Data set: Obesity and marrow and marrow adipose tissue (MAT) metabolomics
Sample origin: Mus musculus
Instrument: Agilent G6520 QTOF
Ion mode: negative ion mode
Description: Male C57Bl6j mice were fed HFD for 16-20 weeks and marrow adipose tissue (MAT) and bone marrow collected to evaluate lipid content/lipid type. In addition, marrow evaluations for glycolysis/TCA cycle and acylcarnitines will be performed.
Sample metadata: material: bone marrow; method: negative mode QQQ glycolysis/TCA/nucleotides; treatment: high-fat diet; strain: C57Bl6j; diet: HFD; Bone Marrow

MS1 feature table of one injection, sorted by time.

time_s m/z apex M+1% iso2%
117 742.222 1.4e3 - -
117 431.232 1.3e3 - -
117 395.182 1.2e3 - -
118 767.251 2.2e3 - -
118 455.217 1.8e3 - -
118 280.055 1.2e3 - -
118 558.472 1.1e3 - -
119 389.255 4.5e3 - -
119 555.340 3.8e3 - -
119 435.251 2.9e3 28 -
119 116.072 1.8e3 - -
119 317.165 1.7e3 - -
119 373.192 1.3e3 - -
119 331.173 1.3e3 - -
119 451.223 1.1e3 - -
120 580.346 4.6e3 45 -
120 292.074 3.0e3 - -
120 357.190 1.9e3 - -
120 528.298 1.8e3 - -
120 588.477 1.5e3 - -
120 473.258 1.5e3 - -
120 185.083 1.3e3 - -
120 626.348 1.2e3 - -
120 87.009 1.2e3 - -
120 375.209 1.2e3 - -
120 580.170 1.2e3 - -
121 602.343 4.1e3 44 39
121 155.071 3.2e3 - -
121 371.069 1.8e3 37 -
121 301.161 1.8e3 - -
121 355.164 1.7e3 - -
121 425.193 1.5e3 - -
121 483.243 1.3e3 - -
121 543.327 1.3e3 - -
121 568.381 1.3e3 - -
121 294.072 1.2e3 - -
121 754.546 1.1e3 - -
122 409.232 3.0e3 22 -
122 480.312 2.5e3 - -
122 699.501 1.9e3 - -
122 119.036 1.7e3 - -
122 671.466 1.4e3 - -
122 513.274 1.4e3 - -
122 395.262 1.2e3 - -
122 353.143 1.1e3 - -
123 429.374 4.4e3 39 -
123 377.090 1.7e3 - -
123 316.118 1.5e3 - -
123 269.140 1.4e3 - -
123 553.315 1.4e3 - -
123 217.047 1.3e3 - -
123 277.213 1.3e3 - -
123 481.231 1.2e3 - -
123 618.481 1.2e3 - -
123 656.571 1.2e3 - -
123 222.099 1.1e3 - -
124 457.237 1.7e3 - -
124 257.070 1.4e3 - -
124 356.111 1.2e3 - -
124 685.597 1.2e3 - -
125 113.061 2.7e3 - -
125 205.160 2.0e3 - -
125 112.048 1.2e3 - -
126 134.048 3.0e3 - -
126 301.108 2.7e3 - -
126 585.343 2.5e3 43 -
126 267.118 1.3e3 - -
126 533.311 1.2e3 - -
126 296.085 1.2e3 - -
127 125.036 3.7e3 - -
127 108.996 2.4e3 - -
127 123.012 1.2e3 - -
128 467.211 1.6e3 - -
129 381.163 1.5e3 - -
129 267.112 1.1e3 - -
130 217.042 2.1e3 - -
130 425.184 1.9e3 - -
130 423.178 1.8e3 - -
130 513.250 1.6e3 - -
130 415.196 1.3e3 - -
130 529.266 1.3e3 - -
130 441.200 1.2e3 - -
130 509.254 1.2e3 - -
131 245.050 2.9e3 - -
131 353.142 2.5e3 - -
131 421.163 2.1e3 - -
131 355.150 2.1e3 - -
131 315.102 1.8e3 - -
131 397.177 1.6e3 - -
131 395.177 1.5e3 - -
131 341.143 1.5e3 - -
131 485.231 1.2e3 - -
131 173.011 1.1e3 - -
132 124.008 2.2e3 - -
132 455.211 2.1e3 - -
132 229.049 2.1e3 - -
132 471.223 1.7e3 - -
132 409.171 1.5e3 - -
132 483.222 1.4e3 - -
132 497.242 1.2e3 - -
133 275.055 3.6e3 - -
133 411.182 2.9e3 - -
133 429.196 1.2e3 - -
133 365.143 1.2e3 - -
133 371.162 1.1e3 - -
134 293.058 2.6e3 - -
134 469.222 2.3e3 - -
134 283.052 1.8e3 - -
134 527.255 1.6e3 - -
134 357.156 1.1e3 - -
134 199.041 1.1e3 - -
134 401.175 1.1e3 - -
135 247.042 2.4e3 - -
135 199.038 1.1e3 - -
136 116.928 2.3e3 - -
136 134.895 1.7e3 - -
136 367.146 1.6e3 - -
136 525.253 1.4e3 - -
137 413.193 2.3e3 - -
137 233.154 1.5e3 - -
138 621.322 2.1e3 45 55
138 185.021 1.3e3 - -
138 299.125 1.1e3 - -
139 278.176 2.3e3 - -
139 334.058 2.2e3 - -
139 369.149 1.5e3 - -
140 544.345 4.5e3 - -
140 557.323 4.5e3 - -
140 754.551 4.0e3 32 39
140 828.571 3.6e3 49 53
140 781.557 3.0e3 - -
140 528.302 2.7e3 - -
140 687.543 2.6e3 - -
140 805.566 2.2e3 - -
140 734.526 1.8e3 - -
140 508.342 1.8e3 40 -
140 173.009 1.5e3 - -
140 955.979 1.4e3 - -
141 810.520 3.3e3 62 74
141 712.503 2.7e3 59 -
141 720.501 2.2e3 - -
141 784.519 2.0e3 61 -
141 697.493 1.6e3 - -
141 569.387 1.2e3 55 -
142 121.041 5.1e3 - -
142 840.563 4.0e3 - -
142 566.383 3.9e3 - -
142 616.473 3.3e3 43 -
142 715.512 3.2e3 - -
142 584.365 3.2e3 - -
142 802.574 2.9e3 - -
142 435.252 2.6e3 - -
142 709.487 2.5e3 - -
142 710.485 2.4e3 62 -
142 839.505 2.2e3 - -
142 626.349 1.9e3 - -
142 685.491 1.5e3 69 -
142 672.500 1.4e3 - -
142 838.542 1.3e3 - -
142 674.510 1.2e3 - -
142 671.490 1.2e3 - -
142 827.581 1.2e3 - -
142 864.556 1.1e3 - -
142 863.501 1.1e3 - -
143 356.105 3.0e3 - -
143 837.532 1.1e3 - -
144 301.106 3.0e3 - -
144 279.233 2.3e3 31 -
145 296.082 2.5e3 - -
145 292.072 1.7e3 - -
146 574.453 1.8e3 - -
147 497.317 4.5e3 28 -
147 454.294 2.1e3 - -
147 492.341 1.6e3 - -
147 111.114 1.3e3 - -
148 733.449 3.8e3 44 -
148 457.279 1.9e3 - -
148 439.190 1.5e3 - -
148 761.548 1.3e3 - -
148 243.201 1.1e3 - -
148 445.278 1.1e3 - -
149 439.279 2.6e3 37 -
149 335.227 1.5e3 - -
150 411.244 4.6e3 - -
150 719.489 4.4e3 - -
150 488.309 3.6e3 - -
150 661.388 2.4e3 50 -
150 506.325 1.3e3 - -
151 326.111 1.7e3 - -
151 446.330 1.2e3 - -
151 499.295 1.1e3 - -
152 324.195 3.2e3 - -
152 504.309 2.2e3 - -
152 395.389 1.7e3 - -
152 704.444 1.2e3 - -
152 669.367 1.1e3 - -
153 764.510 2.0e3 - -
153 625.342 1.4e3 - -
154 736.441 3.7e3 - -
154 393.376 2.3e3 - -
154 409.378 1.8e3 - -
154 768.535 1.1e3 - -
155 676.416 3.4e3 37 -
155 641.340 1.7e3 - -
155 738.502 1.6e3 - -
156 597.312 3.0e3 42 -
156 391.356 2.8e3 - -
156 583.274 1.9e3 - -
156 413.343 1.7e3 - -
156 411.341 1.5e3 - -
157 553.284 5.0e3 - -
157 303.203 4.6e3 - -
157 450.267 3.0e3 - -
157 662.376 2.4e3 - -
157 250.146 2.1e3 - -
157 389.335 2.0e3 - -
157 734.423 1.6e3 - -
157 522.256 1.4e3 - -
158 708.416 2.2e3 - -
158 434.242 1.7e3 - -
158 737.518 1.2e3 - -
159 410.240 3.2e3 - -
159 323.107 2.8e3 - -
159 694.410 2.4e3 - -
159 183.013 2.3e3 - -
159 383.141 1.6e3 - -
159 351.326 1.4e3 - -
159 227.202 1.1e3 - -
160 370.279 5.0e3 36 -
160 385.312 4.7e3 - -
160 516.278 2.1e3 - -
160 540.276 1.8e3 - -
160 909.552 1.7e3 61 -
160 599.312 1.6e3 - -
161 200.057 2.3e3 - -
161 395.275 2.2e3 - -
161 59.014 1.7e3 - -
161 499.363 1.3e3 - -
161 911.567 1.1e3 - -
162 110.030 3.3e3 - -
162 369.129 2.7e3 - -
162 282.041 2.6e3 - -
162 323.291 2.2e3 - -
162 393.259 1.4e3 - -
163 207.070 2.9e3 - -
163 354.300 1.8e3 - -
163 152.043 1.3e3 - -
164 869.557 3.1e3 56 51
164 360.228 2.9e3 - -
164 881.521 2.6e3 53 -
165 374.145 1.7e3 - -
165 843.541 1.6e3 61 -
166 384.260 3.3e3 - -
166 463.328 1.3e3 - -
167 379.253 5.1e3 - -
167 400.344 4.3e3 31 -
167 550.355 1.3e3 - -
167 413.227 1.3e3 - -
168 373.269 2.9e3 - -
168 835.534 2.7e3 52 -
168 527.336 2.7e3 - -
168 571.306 1.9e3 46 -
168 845.553 1.4e3 - -
169 326.197 4.1e3 - -
169 366.228 3.5e3 - -
169 326.269 2.8e3 - -
169 334.207 2.6e3 - -
169 315.139 2.5e3 - -
169 526.336 2.4e3 - -
169 433.311 1.3e3 - -
169 587.505 1.2e3 - -
170 374.151 2.0e3 - -
171 300.264 4.9e3 - -
171 547.306 4.2e3 - -
171 302.067 3.2e3 - -
171 426.254 2.5e3 - -
171 538.337 1.5e3 - -
171 464.325 1.3e3 - -
171 549.319 1.2e3 - -
172 627.501 4.8e3 50 27
172 524.329 4.1e3 - -
172 461.312 3.1e3 - -
172 585.488 1.6e3 - -
172 445.317 1.3e3 - -
173 441.258 3.7e3 - -
173 523.308 3.6e3 - -
173 234.985 2.7e3 - -
173 766.540 2.5e3 - -
173 750.546 2.5e3 45 -
173 480.306 1.9e3 - -
173 493.322 1.2e3 - -
174 495.121 1.8e3 - -
174 546.322 1.6e3 - -
175 371.263 3.6e3 - -
175 396.312 3.1e3 - -
175 722.515 2.4e3 - -
175 397.318 2.0e3 - -
175 402.233 1.5e3 - -
175 738.517 1.3e3 - -
175 724.527 1.2e3 - -
176 333.221 3.8e3 - -
176 499.317 2.4e3 - -
176 522.320 2.3e3 - -
176 427.315 1.9e3 - -
176 500.299 1.8e3 - -
176 767.543 1.6e3 68 -
176 764.525 1.4e3 - -
176 436.294 1.4e3 - -
176 726.547 1.2e3 - -
177 498.341 3.2e3 - -
177 435.298 2.8e3 - -
177 557.451 2.2e3 - -
177 287.221 2.2e3 - -
177 459.298 2.0e3 - -
177 467.308 1.4e3 - -
177 419.306 1.2e3 - -
178 275.202 4.8e3 - -
178 207.139 4.3e3 - -
178 485.289 3.0e3 - -
178 395.247 2.6e3 - -
178 567.248 2.4e3 - -
178 529.273 2.2e3 - -
178 370.297 2.2e3 - -
178 497.297 1.8e3 - -
179 565.242 1.7e3 - -
179 533.447 1.5e3 - -
179 589.238 1.5e3 - -
179 624.435 1.4e3 - -
180 342.261 3.2e3 - -
180 505.262 2.9e3 - -
180 407.286 1.1e3 - -
181 224.057 2.6e3 - -
181 399.231 2.6e3 - -
181 563.301 1.3e3 - -
181 447.140 1.3e3 - -
181 530.282 1.2e3 - -
182 134.048 4.3e3 - -
182 239.128 2.9e3 - -
182 247.169 1.9e3 - -
183 360.230 4.8e3 - -
183 481.264 4.2e3 - -
183 575.301 3.9e3 - -
183 179.104 2.2e3 - -
183 393.172 1.3e3 - -
184 573.288 3.0e3 48 -
184 576.315 1.7e3 50 -
185 313.222 1.8e3 - -
186 237.187 4.2e3 - -
186 395.202 2.0e3 - -
187 315.199 4.1e3 - -
187 172.992 3.1e3 - -
187 630.388 2.3e3 40 -
187 211.172 1.9e3 - -
187 326.191 1.6e3 - -
187 458.304 1.5e3 - -
188 241.075 4.0e3 - -
188 166.030 3.5e3 - -
188 235.170 2.2e3 - -
188 132.093 1.9e3 - -
188 418.116 1.4e3 - -
188 119.035 1.4e3 - -
188 415.226 1.4e3 - -
189 207.070 3.5e3 - -
189 411.226 2.1e3 - -
189 211.170 2.0e3 - -
189 487.272 1.1e3 - -
190 523.269 2.6e3 43 -
190 441.254 2.5e3 - -
190 244.138 2.3e3 - -
190 277.054 1.9e3 - -
190 114.032 1.1e3 - -
191 128.068 2.0e3 - -
191 382.237 1.6e3 - -
191 195.139 1.5e3 - -
191 260.078 1.2e3 - -
191 559.304 1.2e3 - -
191 530.304 1.1e3 - -
192 329.189 4.7e3 - -
192 291.194 3.3e3 - -
192 297.156 2.8e3 - -
192 245.045 2.7e3 - -
192 338.230 2.2e3 - -
192 399.237 1.8e3 - -
192 195.138 1.7e3 - -
192 434.307 1.3e3 - -
193 221.154 2.6e3 - -
193 300.092 1.8e3 - -
193 170.078 1.4e3 - -
193 171.008 1.3e3 - -
194 380.250 1.3e3 - -
195 215.166 4.5e3 18 -
195 395.208 1.8e3 - -
195 236.107 1.4e3 - -
196 854.500 3.4e3 50 -
196 193.098 1.4e3 - -
197 364.259 2.4e3 - -
197 268.201 1.4e3 - -
197 415.233 1.3e3 - -
198 838.560 5.0e3 42 18
198 313.233 2.0e3 - -
